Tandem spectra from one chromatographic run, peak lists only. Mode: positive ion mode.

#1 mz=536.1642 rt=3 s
'149.044' '446'
'167.055' '202'
'221.084' '104'
'223.063' '97'
'225.042' '29'
'239.094' '59'
'281.050' '473'
'299.061' '999'
'326.965' '23'
'341.017' '67'
'344.976' '205'
'359.028' '157'
'415.035' '419'
'503.106' '27'

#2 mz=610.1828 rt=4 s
'149.044' '138'
'167.055' '53'
'221.084' '246'
'225.042' '31'
'239.094' '162'
'281.050' '110'
'285.009' '278'
'299.061' '221'
'344.975' '52'
'355.069' '999'
'400.983' '82'
'415.035' '103'
'418.994' '92'

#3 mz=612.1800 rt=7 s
'149.044' '724'
'167.055' '269'
'221.083' '484'
'223.080' '318'
'239.094' '408'
'285.009' '926'
'286.009' '458'
'287.005' '865'
'299.061' '441'
'301.058' '444'
'355.069' '698'
'356.069' '382'
'357.066' '999'
'402.981' '262'

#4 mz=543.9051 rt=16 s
'291.047' '304'
'403.098' '345'
'427.979' '385'
'446.042' '331'
'458.949' '313'
'463.553' '641'
'481.310' '378'
'483.744' '369'
'500.779' '290'
'507.318' '296'
'509.192' '396'
'525.488' '553'
'526.303' '999'
'527.320' '969'

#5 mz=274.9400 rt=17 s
'139.102' '93'
'167.117' '103'
'169.150' '114'
'191.091' '121'
'193.136' '105'
'201.250' '215'
'229.159' '86'
'230.274' '212'
'231.229' '182'
'234.102' '187'
'239.269' '94'
'240.224' '332'
'257.281' '999'
'258.309' '746'

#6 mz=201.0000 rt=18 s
'101.137' '84'
'102.060' '123'
'128.924' '459'
'132.942' '133'
'141.130' '264'
'142.065' '428'
'143.084' '307'
'154.200' '118'
'155.175' '224'
'156.111' '157'
'160.047' '913'
'173.020' '243'
'174.204' '95'
'183.138' '999'

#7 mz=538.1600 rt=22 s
'149.044' '677'
'151.041' '195'
'167.055' '251'
'281.050' '419'
'282.050' '179'
'283.047' '440'
'299.061' '811'
'300.061' '409'
'301.058' '999'
'346.973' '273'
'361.023' '191'
'415.035' '105'
'416.034' '108'
'417.033' '728'

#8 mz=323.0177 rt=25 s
'136.960' '54'
'165.175' '91'
'207.066' '56'
'212.819' '114'
'239.178' '61'
'261.095' '77'
'263.060' '55'
'266.272' '72'
'281.302' '69'
'287.215' '55'
'295.240' '67'
'300.105' '53'
'304.995' '999'
'305.963' '140'

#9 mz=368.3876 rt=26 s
'207.181' '60'
'211.045' '73'
'225.133' '77'
'268.301' '69'
'281.144' '104'
'292.151' '97'
'308.020' '132'
'309.084' '160'
'310.041' '152'
'323.395' '108'
'327.067' '201'
'332.384' '354'
'350.212' '999'
'351.186' '251'

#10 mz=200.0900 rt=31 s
'85.088' '40'
'100.093' '128'
'103.136' '35'
'114.116' '38'
'127.099' '53'
'140.072' '604'
'147.074' '134'
'158.051' '422'
'159.021' '999'
'164.214' '183'
'166.215' '35'
'172.176' '39'
'182.142' '528'
'196.027' '73'

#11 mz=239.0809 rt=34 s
'89.114' '49'
'124.114' '110'
'133.042' '78'
'139.156' '101'
'166.155' '117'
'167.171' '48'
'179.205' '43'
'182.215' '179'
'193.238' '84'
'196.165' '139'
'197.832' '282'
'203.141' '62'
'221.155' '999'
'222.172' '231'

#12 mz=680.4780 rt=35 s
'495.561' '248'
'511.063' '154'
'584.439' '140'
'619.915' '141'
'621.140' '180'
'621.938' '155'
'624.589' '170'
'635.742' '198'
'637.143' '162'
'644.280' '215'
'645.398' '255'
'661.773' '289'
'662.603' '999'
'663.391' '357'

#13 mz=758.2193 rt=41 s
'149.044' '537'
'167.055' '242'
'184.073' '116'
'221.083' '394'
'225.042' '222'
'239.093' '225'
'281.050' '459'
'299.060' '999'
'341.016' '308'
'344.975' '124'
'355.069' '439'
'359.027' '843'
'415.034' '518'
'429.087' '162'

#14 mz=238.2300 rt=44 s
'113.135' '26'
'124.144' '474'
'126.165' '105'
'138.124' '433'
'139.092' '446'
'166.148' '999'
'167.065' '48'
'178.058' '106'
'179.073' '58'
'181.188' '135'
'196.811' '285'
'197.974' '49'
'220.277' '258'
'221.230' '94'

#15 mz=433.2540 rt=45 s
'98.984' '999'
'101.025' '51'
'140.931' '44'
'208.952' '102'
'210.949' '156'
'246.810' '51'
'252.091' '50'
'270.023' '47'
'297.215' '48'
'312.777' '49'

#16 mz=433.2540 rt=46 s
'208.941' '94'
'210.986' '128'
'289.186' '223'
'321.028' '677'
'322.999' '586'
'324.161' '85'
'344.124' '90'
'361.212' '88'
'372.988' '126'
'390.186' '127'
'397.326' '89'
'415.222' '999'
'416.237' '451'
'427.682' '94'

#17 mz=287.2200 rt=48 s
'98.984' '41'
'106.141' '22'
'125.000' '39'
'160.976' '43'
'167.079' '24'
'177.067' '999'
'204.103' '22'
'207.160' '22'
'222.969' '35'
'224.964' '78'
'261.990' '29'
'283.066' '27'

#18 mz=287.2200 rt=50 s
'177.191' '350'
'188.928' '60'
'196.974' '157'
'225.264' '69'
'227.887' '83'
'229.237' '110'
'241.228' '105'
'243.229' '141'
'244.962' '60'
'246.958' '143'
'259.152' '104'
'264.946' '78'
'269.309' '999'
'270.205' '453'

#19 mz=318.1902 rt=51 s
'97.114' '89'
'99.097' '196'
'113.112' '57'
'143.004' '57'
'155.134' '77'
'157.037' '252'
'169.057' '103'
'255.081' '126'
'258.060' '232'
'273.254' '74'
'274.166' '94'
'283.073' '125'
'300.168' '97'
'301.112' '999'

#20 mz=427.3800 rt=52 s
'111.101' '38'
'128.986' '120'
'185.223' '175'
'203.204' '52'
'269.211' '999'
'287.181' '226'
'295.200' '30'
'297.355' '87'
'298.092' '42'
'315.324' '276'
'325.256' '35'
'383.223' '36'
'409.226' '136'
'410.211' '56'

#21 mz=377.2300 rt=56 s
'109.102' '402'
'128.021' '311'
'128.091' '304'
'156.044' '497'
'160.797' '369'
'272.874' '519'
'278.333' '347'
'296.862' '999'
'298.111' '375'
'314.874' '860'
'321.327' '343'
'324.022' '472'
'334.829' '360'
'365.405' '322'

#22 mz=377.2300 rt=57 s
'113.043' '105'
'125.137' '84'
'137.111' '63'
'261.232' '93'
'278.984' '108'
'289.320' '138'
'315.394' '65'
'316.980' '567'
'334.933' '188'
'335.817' '99'
'336.802' '167'
'342.140' '77'
'359.123' '999'
'360.149' '391'

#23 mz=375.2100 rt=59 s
'123.160' '157'
'171.195' '76'
'231.134' '72'
'265.049' '114'
'280.273' '91'
'281.261' '70'
'301.183' '77'
'312.087' '118'
'331.681' '376'
'333.032' '119'
'333.887' '107'
'357.142' '999'
'358.235' '123'
'359.058' '70'

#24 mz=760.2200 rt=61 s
'221.139' '165'
'281.102' '878'
'282.109' '367'
'283.118' '485'
'341.118' '114'
'343.074' '255'
'429.171' '254'
'431.241' '304'
'503.240' '413'
'504.201' '262'
'505.254' '999'
'575.607' '267'
'729.492' '123'
'742.330' '334'

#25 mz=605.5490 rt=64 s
'165.050' '224'
'265.329' '497'
'267.303' '418'
'341.300' '197'
'475.261' '243'
'489.305' '164'
'501.263' '268'
'545.118' '554'
'545.868' '316'
'569.552' '586'
'587.449' '999'
'588.328' '253'
'589.130' '206'
'600.426' '328'

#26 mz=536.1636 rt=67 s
'149.044' '440'
'167.055' '197'
'221.084' '86'
'223.063' '83'
'225.042' '31'
'239.094' '72'
'281.050' '503'
'299.061' '999'
'341.016' '58'
'344.975' '208'
'355.069' '24'
'359.027' '163'
'415.035' '449'
'503.106' '27'

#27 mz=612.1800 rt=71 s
'149.044' '569'
'167.055' '285'
'221.083' '629'
'239.094' '351'
'281.050' '240'
'285.009' '978'
'286.009' '388'
'287.006' '699'
'299.061' '324'
'301.058' '370'
'355.068' '563'
'356.070' '348'
'357.066' '999'
'420.992' '261'

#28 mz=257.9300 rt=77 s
'110.034' '81'
'127.163' '90'
'197.962' '81'
'216.910' '161'
'234.897' '201'
'234.916' '98'
'234.941' '94'
'257.932' '999'

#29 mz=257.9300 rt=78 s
'182.100' '113'
'186.219' '71'
'194.154' '92'
'197.199' '86'
'198.183' '187'
'214.045' '106'
'216.037' '87'
'216.981' '564'
'223.032' '191'
'229.171' '50'
'239.177' '186'
'240.201' '519'
'241.172' '999'
'241.902' '65'

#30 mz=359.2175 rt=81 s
'154.002' '90'
'191.244' '110'
'211.185' '82'
'244.112' '150'
'296.141' '98'
'298.975' '525'
'299.956' '163'
'301.037' '131'
'301.927' '125'
'313.171' '146'
'315.103' '148'
'317.031' '108'
'341.079' '999'
'342.128' '325'

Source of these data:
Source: Homo sapiens
Mass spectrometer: LTQ Orbitrap Velos
Method: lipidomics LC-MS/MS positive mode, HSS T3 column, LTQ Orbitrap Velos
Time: 36 h
Treatment: mock infection
Material: primary human airway epithelial cells
Study: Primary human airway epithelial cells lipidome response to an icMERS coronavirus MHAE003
